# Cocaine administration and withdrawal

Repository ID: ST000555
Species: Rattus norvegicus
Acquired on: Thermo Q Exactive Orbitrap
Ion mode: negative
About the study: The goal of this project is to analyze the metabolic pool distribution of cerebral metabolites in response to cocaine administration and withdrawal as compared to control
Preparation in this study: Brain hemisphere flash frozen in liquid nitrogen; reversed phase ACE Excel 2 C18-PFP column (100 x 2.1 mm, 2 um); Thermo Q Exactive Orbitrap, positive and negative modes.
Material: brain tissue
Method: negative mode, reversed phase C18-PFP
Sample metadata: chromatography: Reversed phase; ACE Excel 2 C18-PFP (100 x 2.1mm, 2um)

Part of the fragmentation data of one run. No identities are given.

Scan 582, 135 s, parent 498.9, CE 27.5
ms2 = [(249.1,100)]

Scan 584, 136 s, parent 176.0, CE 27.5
ms2 = [(133.1,1),(147.9,7),(149.1,1),(176.0,100)]

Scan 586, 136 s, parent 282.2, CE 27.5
ms2 = [(152.0,1),(163.1,4),(207.1,4),(220.1,20),(221.2,3),(237.2,1),(238.1,100),(239.2,12),(264.1,69),(265.1,9)]

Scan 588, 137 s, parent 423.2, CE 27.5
ms2 = [(217.0,100),(218.1,11),(261.0,7),(379.1,35),(380.2,5)]

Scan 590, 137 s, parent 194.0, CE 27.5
ms2 = [(107.0,1),(122.1,5),(123.0,100),(124.0,4),(134.9,23),(152.0,1),(194.0,93)]

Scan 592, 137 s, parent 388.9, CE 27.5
ms2 = [(194.1,100)]

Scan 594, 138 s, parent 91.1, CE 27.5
ms2 = [(58.9,7),(71.0,8),(88.9,5),(90.9,100)]

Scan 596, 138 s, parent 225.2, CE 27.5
ms2 = [(81.0,20),(82.9,100),(84.0,5),(124.9,10),(130.0,3),(143.0,21),(179.4,2),(181.1,6),(182.1,1),(204.3,2),(207.1,46),(208.2,11),(209.2,11),(225.2,2)]

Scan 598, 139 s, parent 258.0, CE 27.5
ms2 = [(178.1,5),(199.0,100),(214.1,1),(240.0,2)]

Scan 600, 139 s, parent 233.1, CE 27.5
ms2 = [(97.0,2),(161.1,1),(162.0,100),(162.9,9),(173.9,4),(189.1,1),(190.0,2),(204.1,4),(205.1,1),(216.1,7),(217.1,1),(233.0,2)]

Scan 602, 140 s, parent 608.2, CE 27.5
ms2 = [(241.0,100),(242.0,5),(365.1,3),(439.7,2),(446.2,5),(479.1,4),(510.2,3),(545.2,3),(563.3,10),(565.0,2),(585.6,3),(589.0,6),(590.1,13),(591.1,3)]

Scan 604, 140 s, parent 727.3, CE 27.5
ms2 = [(372.9,33),(511.9,28),(577.2,32),(614.1,32),(629.9,48),(637.1,56),(664.9,37),(666.8,37),(684.0,32),(692.1,31),(697.6,36),(708.2,86),(709.1,100),(710.1,44)]

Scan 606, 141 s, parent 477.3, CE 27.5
ms2 = [(377.2,100),(378.2,17)]

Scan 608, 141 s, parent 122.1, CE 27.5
ms2 = [(78.0,10),(121.9,100)]

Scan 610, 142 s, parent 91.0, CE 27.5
ms2 = [(58.9,5),(70.9,9),(88.8,3),(90.9,100)]

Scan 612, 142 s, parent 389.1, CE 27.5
ms2 = [(233.1,34),(234.2,4),(245.1,5),(248.1,5),(263.1,28),(264.1,4),(265.1,12),(277.0,19),(289.1,13),(307.1,95),(308.3,26),(309.1,100),(310.1,19),(374.0,5)]

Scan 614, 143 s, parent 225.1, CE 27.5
ms2 = [(80.9,15),(82.9,100),(84.1,3),(125.2,7),(143.1,20),(150.0,2),(154.0,1),(192.0,4),(204.8,1),(206.6,2),(207.2,55),(208.1,2),(209.1,8),(225.0,2)]

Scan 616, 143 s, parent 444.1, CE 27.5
ms2 = [(190.1,5),(192.1,21),(207.1,13),(236.0,3),(249.0,1),(282.1,8),(283.3,43),(315.1,1),(383.1,31),(384.2,4),(400.1,100),(401.2,7),(427.0,58),(428.2,5)]

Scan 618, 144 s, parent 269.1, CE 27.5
ms2 = [(97.0,3),(112.9,4),(131.0,39),(150.1,3),(176.1,3),(181.1,5),(194.1,13),(207.1,6),(225.1,37),(226.2,3),(241.1,3),(251.1,100),(252.2,7),(255.0,14)]

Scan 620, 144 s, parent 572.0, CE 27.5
ms2 = [(322.3,3),(376.1,1),(469.1,4),(513.1,100)]

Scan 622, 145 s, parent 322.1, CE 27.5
ms2 = [(160.0,100),(161.1,7)]

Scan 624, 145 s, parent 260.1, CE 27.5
ms2 = [(84.0,1),(130.9,100),(132.0,4),(216.1,3),(218.0,1)]

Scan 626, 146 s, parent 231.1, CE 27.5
ms2 = [(73.9,82),(156.0,100),(157.1,6),(187.0,6),(188.1,4),(213.0,1)]

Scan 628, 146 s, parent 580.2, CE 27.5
ms2 = [(374.1,27),(417.1,27),(418.2,3),(433.0,95),(434.1,10),(458.1,4),(476.0,57),(477.1,11),(507.1,4),(519.3,9),(520.1,20),(536.0,7),(563.0,100),(564.1,8)]

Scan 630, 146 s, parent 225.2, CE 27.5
ms2 = [(81.0,13),(83.0,83),(84.0,1),(125.0,5),(126.0,2),(143.1,21),(148.9,4),(181.1,7),(192.0,100),(193.1,19),(196.9,1),(207.1,48),(208.2,5),(209.1,7)]

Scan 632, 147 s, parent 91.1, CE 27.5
ms2 = [(59.0,5),(71.1,6),(89.0,3),(90.9,100)]

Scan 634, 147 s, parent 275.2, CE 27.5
ms2 = [(108.9,9),(127.0,100),(127.9,4),(147.0,11),(164.2,2),(186.0,1),(229.0,9),(230.1,56),(231.1,24),(232.1,3),(245.3,2),(247.0,1),(257.1,2),(258.2,1)]

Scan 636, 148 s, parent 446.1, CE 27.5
ms2 = [(334.1,6),(335.1,1),(364.1,15),(366.1,100),(367.2,17),(402.2,3)]

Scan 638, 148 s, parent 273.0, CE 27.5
ms2 = [(229.1,100)]

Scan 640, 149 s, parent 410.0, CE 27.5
ms2 = [(173.1,3),(217.0,95),(217.9,7),(219.1,5),(351.0,100),(365.9,1),(368.1,2),(391.2,2),(392.2,1)]

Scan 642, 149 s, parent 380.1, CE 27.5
ms2 = [(363.1,100),(364.2,6)]

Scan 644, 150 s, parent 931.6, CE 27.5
ms2 = [(778.9,5),(792.1,10),(801.0,7),(878.8,6),(879.7,4),(887.7,16),(888.4,6),(900.3,6),(901.1,19),(902.1,5),(909.7,100),(910.6,27),(913.6,8),(914.6,8)]

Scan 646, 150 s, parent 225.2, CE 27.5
ms2 = [(81.0,14),(83.0,100),(84.0,4),(124.9,7),(143.0,23),(180.1,2),(181.0,4),(182.2,3),(192.1,3),(207.1,51),(208.2,8),(209.0,10),(225.3,1)]

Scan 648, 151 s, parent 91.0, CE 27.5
ms2 = [(58.9,6),(71.0,7),(89.0,6),(90.9,100)]

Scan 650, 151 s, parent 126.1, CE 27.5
ms2 = [(125.0,14),(126.0,100)]

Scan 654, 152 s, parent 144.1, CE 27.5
ms2 = [(143.1,13),(144.0,100)]

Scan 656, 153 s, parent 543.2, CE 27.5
ms2 = [(338.1,35),(339.2,6),(355.0,35),(356.1,7),(397.0,46),(398.2,5),(414.0,100),(415.2,15),(466.2,4),(484.2,18),(485.3,4),(524.1,4),(525.2,55),(526.1,8)]

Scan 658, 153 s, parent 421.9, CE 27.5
ms2 = [(330.9,1),(334.0,6),(377.5,1),(378.2,36),(379.2,1),(403.4,1),(404.5,7),(405.1,100)]

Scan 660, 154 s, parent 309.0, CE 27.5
ms2 = [(265.0,100),(266.1,3)]

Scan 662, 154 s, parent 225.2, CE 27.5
ms2 = [(81.0,16),(82.9,100),(84.0,5),(125.0,6),(126.1,1),(143.0,27),(180.9,1),(192.2,2),(207.1,51),(208.1,7),(209.1,12),(210.1,1)]

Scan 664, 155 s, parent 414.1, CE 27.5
ms2 = [(190.0,18),(192.0,3),(293.1,4),(294.1,4),(334.2,4),(341.1,50),(352.3,4),(353.2,29),(354.1,4),(355.2,4),(370.2,4),(378.2,3),(396.4,43),(397.1,100)]

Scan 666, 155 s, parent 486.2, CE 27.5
ms2 = [(147.9,2),(190.1,8),(192.0,63),(249.1,10),(251.2,8),(292.8,2),(295.0,100),(332.2,3),(376.2,19),(424.2,2),(441.0,3),(442.1,12),(468.1,16),(469.3,4)]

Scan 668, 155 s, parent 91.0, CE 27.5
ms2 = [(59.0,7),(70.9,11),(89.0,4),(91.0,100)]

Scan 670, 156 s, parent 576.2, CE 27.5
ms2 = [(338.0,4),(355.1,6),(356.1,1),(396.8,6),(414.1,12),(415.2,2),(444.3,1),(456.0,6),(486.1,1),(500.1,9),(503.0,2),(517.1,22),(559.1,100),(560.1,11)]

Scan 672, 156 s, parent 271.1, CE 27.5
ms2 = [(113.1,7),(131.0,100),(169.0,6),(183.0,18),(184.1,2),(196.0,47),(197.0,9),(209.1,12),(226.4,2),(227.1,35),(243.0,2),(244.1,2),(252.0,2),(253.2,13)]

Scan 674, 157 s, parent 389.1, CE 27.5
ms2 = [(195.1,3),(230.0,4),(231.1,3),(233.1,4),(245.2,6),(248.1,7),(263.1,34),(264.2,6),(289.1,14),(290.2,3),(292.1,3),(307.1,100),(308.1,16),(309.1,5)]

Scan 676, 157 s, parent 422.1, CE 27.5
ms2 = [(334.1,6),(378.0,37),(379.1,1),(405.1,100),(406.0,2)]

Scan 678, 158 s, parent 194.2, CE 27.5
ms2 = [(79.9,100),(122.9,8),(135.1,3),(149.1,3),(151.9,3),(152.9,1),(163.1,1),(178.0,1),(179.8,1),(186.6,4),(194.1,3)]

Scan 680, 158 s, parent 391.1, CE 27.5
ms2 = [(231.1,3),(246.1,6),(248.1,4),(249.0,6),(263.2,16),(264.1,30),(265.1,4),(271.2,4),(289.2,5),(290.1,16),(307.2,37),(308.2,100),(309.2,16),(310.2,5)]

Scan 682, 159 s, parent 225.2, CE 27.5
ms2 = [(81.0,12),(83.0,100),(84.0,5),(125.1,7),(126.0,3),(143.0,22),(144.2,1),(152.8,1),(181.0,2),(207.1,56),(208.1,7),(209.0,5)]

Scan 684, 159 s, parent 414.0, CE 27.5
ms2 = [(190.1,2),(282.1,3),(337.1,2),(338.1,37),(341.2,6),(353.2,4),(355.1,100),(396.2,11),(397.1,18)]

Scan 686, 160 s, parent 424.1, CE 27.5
ms2 = [(263.1,2),(335.1,2),(378.4,2),(379.1,18),(380.2,4),(405.1,2),(406.1,48),(407.1,100),(408.1,3)]

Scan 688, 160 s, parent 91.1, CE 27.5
ms2 = [(59.0,6),(71.0,11),(89.0,5),(91.1,100)]

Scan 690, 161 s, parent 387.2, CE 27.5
ms2 = [(229.1,4),(245.9,4),(248.0,10),(261.1,4),(263.0,34),(264.2,5),(268.1,7),(275.1,4),(290.1,40),(291.2,5),(292.1,4),(305.1,100),(306.3,13),(372.0,5)]

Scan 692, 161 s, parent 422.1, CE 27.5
ms2 = [(334.0,6),(378.0,31),(379.1,2),(405.0,100),(406.1,6)]

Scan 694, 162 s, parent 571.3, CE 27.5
ms2 = [(380.0,3),(409.3,41),(410.3,8),(451.2,100),(452.3,15),(481.3,76),(482.3,17),(492.3,4),(493.4,4),(511.4,17),(512.4,3),(535.3,5),(553.2,25),(554.3,6)]

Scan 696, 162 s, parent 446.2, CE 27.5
ms2 = [(334.2,8),(335.1,2),(364.1,14),(365.2,4),(366.1,100),(367.2,18),(401.1,1),(402.1,2),(427.3,2),(428.1,2),(429.0,5),(430.1,1)]

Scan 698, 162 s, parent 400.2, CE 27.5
ms2 = [(146.1,1),(190.1,10),(192.0,46),(207.0,20),(319.1,4),(320.1,1),(381.2,1),(382.2,10),(383.1,100)]

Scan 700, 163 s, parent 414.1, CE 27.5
ms2 = [(282.2,3),(337.3,2),(338.1,34),(355.1,100),(396.1,5),(397.1,3)]

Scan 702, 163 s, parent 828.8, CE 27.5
ms2 = [(282.2,2),(294.1,5),(338.1,37),(355.2,11),(414.1,100),(805.3,2)]

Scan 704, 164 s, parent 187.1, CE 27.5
ms2 = [(79.9,22),(80.9,23),(107.0,41),(107.9,3),(169.2,1),(187.0,100)]

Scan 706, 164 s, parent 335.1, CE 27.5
ms2 = [(96.8,77),(149.0,22),(167.2,8),(211.1,16),(255.1,100),(256.2,14),(273.1,5),(291.1,25),(292.1,4),(307.1,37),(308.2,11),(316.5,23),(317.1,97),(318.2,21)]

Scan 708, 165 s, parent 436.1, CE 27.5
ms2 = [(245.0,4),(360.1,41),(361.1,7),(377.0,100),(378.1,16),(418.4,3),(419.1,21),(420.1,2)]

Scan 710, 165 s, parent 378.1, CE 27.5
ms2 = [(287.2,6),(288.4,1),(317.2,2),(334.1,100),(335.2,10),(359.2,3),(360.4,4),(361.1,78),(362.1,6)]

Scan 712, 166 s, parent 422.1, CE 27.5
ms2 = [(287.1,2),(334.1,1),(378.1,8),(405.1,100),(406.1,11)]

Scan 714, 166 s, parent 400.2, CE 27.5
ms2 = [(144.0,1),(146.1,2),(149.9,2),(189.9,22),(192.0,100),(207.0,46),(383.1,86)]

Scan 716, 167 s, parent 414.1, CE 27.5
ms2 = [(190.1,1),(282.1,4),(338.1,37),(355.0,100),(396.1,6),(397.1,6)]

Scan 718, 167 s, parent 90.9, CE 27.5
ms2 = [(58.9,6),(71.0,9),(89.1,5),(91.0,100)]

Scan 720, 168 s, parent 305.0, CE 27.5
ms2 = [(137.1,1),(141.0,1),(165.0,5),(180.0,9),(181.1,1),(218.1,11),(219.1,1),(227.1,2),(261.0,100),(262.0,10),(287.0,4)]

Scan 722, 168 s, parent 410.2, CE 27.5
ms2 = [(128.0,24),(219.2,11),(220.3,2),(260.1,2),(263.2,47),(264.2,5),(281.2,100),(282.2,10),(348.1,3),(365.1,2),(366.1,7),(367.1,4),(392.2,97),(393.2,14)]

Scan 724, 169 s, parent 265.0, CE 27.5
ms2 = [(152.0,9),(160.0,24),(172.1,9),(178.0,18),(178.9,9),(191.2,18),(192.9,100),(194.0,34),(206.1,15),(223.1,68),(224.1,8),(231.1,9),(237.1,50),(249.9,20)]

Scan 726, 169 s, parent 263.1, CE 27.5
ms2 = [(97.9,100),(100.1,3),(115.2,11),(116.0,62),(117.0,3),(141.9,23),(178.1,9),(179.1,4),(188.1,10),(218.1,2),(219.2,9),(220.1,3),(244.0,7),(245.1,3)]

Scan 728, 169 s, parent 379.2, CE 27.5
ms2 = [(217.0,100),(218.1,7),(334.2,8),(335.1,8),(336.1,3),(360.1,2),(361.1,7),(362.2,2),(363.2,3)]

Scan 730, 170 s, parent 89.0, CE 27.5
ms2 = [(71.0,1),(89.0,100)]

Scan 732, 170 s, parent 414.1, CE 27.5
ms2 = [(190.1,1),(282.1,3),(338.0,35),(339.0,2),(341.2,2),(353.2,1),(354.0,2),(355.1,100),(356.1,3),(369.2,1),(371.2,1),(396.1,7),(397.1,7)]

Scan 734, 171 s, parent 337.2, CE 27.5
ms2 = [(96.9,18),(239.1,1),(257.2,100),(258.1,16),(294.0,17),(318.7,1),(319.3,4)]

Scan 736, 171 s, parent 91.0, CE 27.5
ms2 = [(58.9,6),(71.0,9),(88.9,6),(90.9,100)]

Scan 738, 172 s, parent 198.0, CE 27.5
ms2 = [(72.0,1),(181.1,100),(198.0,1)]

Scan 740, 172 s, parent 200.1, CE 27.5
ms2 = [(72.0,1),(181.0,1),(182.1,24),(182.9,100)]

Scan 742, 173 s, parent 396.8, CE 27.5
ms2 = [(181.0,3),(198.0,100)]

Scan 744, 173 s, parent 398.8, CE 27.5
ms2 = [(181.0,1),(182.0,1),(198.0,100),(199.0,86),(200.0,10)]

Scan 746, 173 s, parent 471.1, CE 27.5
ms2 = [(218.1,1),(223.0,2),(225.1,2),(392.1,3),(398.3,7),(410.2,4),(418.2,2),(436.2,7),(453.2,45),(454.1,100)]

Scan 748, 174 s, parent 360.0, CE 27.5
ms2 = [(198.0,22),(240.1,2),(270.0,100),(282.1,2),(300.1,6),(312.0,50),(324.1,1),(342.0,4)]

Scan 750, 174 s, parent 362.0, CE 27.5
ms2 = [(198.1,8),(199.0,8),(200.1,26),(242.0,3),(270.2,21),(271.1,67),(272.1,100),(300.9,4),(302.0,7),(312.3,5),(313.1,34),(314.1,58),(343.0,2),(344.0,5)]

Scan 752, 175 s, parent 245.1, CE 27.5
ms2 = [(201.2,100)]

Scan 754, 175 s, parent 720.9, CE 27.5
ms2 = [(270.1,27),(282.0,1),(294.1,3),(300.1,1),(312.0,11),(342.1,2),(360.1,100)]

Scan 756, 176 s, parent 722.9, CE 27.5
ms2 = [(240.0,2),(269.9,24),(271.0,4),(294.2,2),(300.0,1),(312.1,10),(313.1,3),(360.0,100),(361.0,29)]

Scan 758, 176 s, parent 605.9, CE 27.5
ms2 = [(198.1,10),(270.0,15),(312.0,6),(357.9,1),(360.0,100),(414.0,2),(574.9,2)]

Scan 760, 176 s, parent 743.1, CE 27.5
ms2 = [(270.0,6),(292.0,5),(312.0,3),(360.0,7),(380.1,2),(382.2,2),(419.1,3),(491.0,9),(563.1,15),(581.1,61),(582.2,4),(635.2,2),(653.1,100),(654.1,9)]

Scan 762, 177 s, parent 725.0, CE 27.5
ms2 = [(270.0,19),(271.0,7),(272.0,20),(273.0,10),(284.1,3),(294.1,2),(312.2,8),(313.2,4),(314.1,8),(315.2,5),(360.0,88),(361.0,43),(362.1,100),(363.1,38)]

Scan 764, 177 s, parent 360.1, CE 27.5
ms2 = [(198.1,23),(240.1,1),(270.0,100),(282.1,3),(300.0,5),(312.1,36),(324.1,7),(342.1,7)]
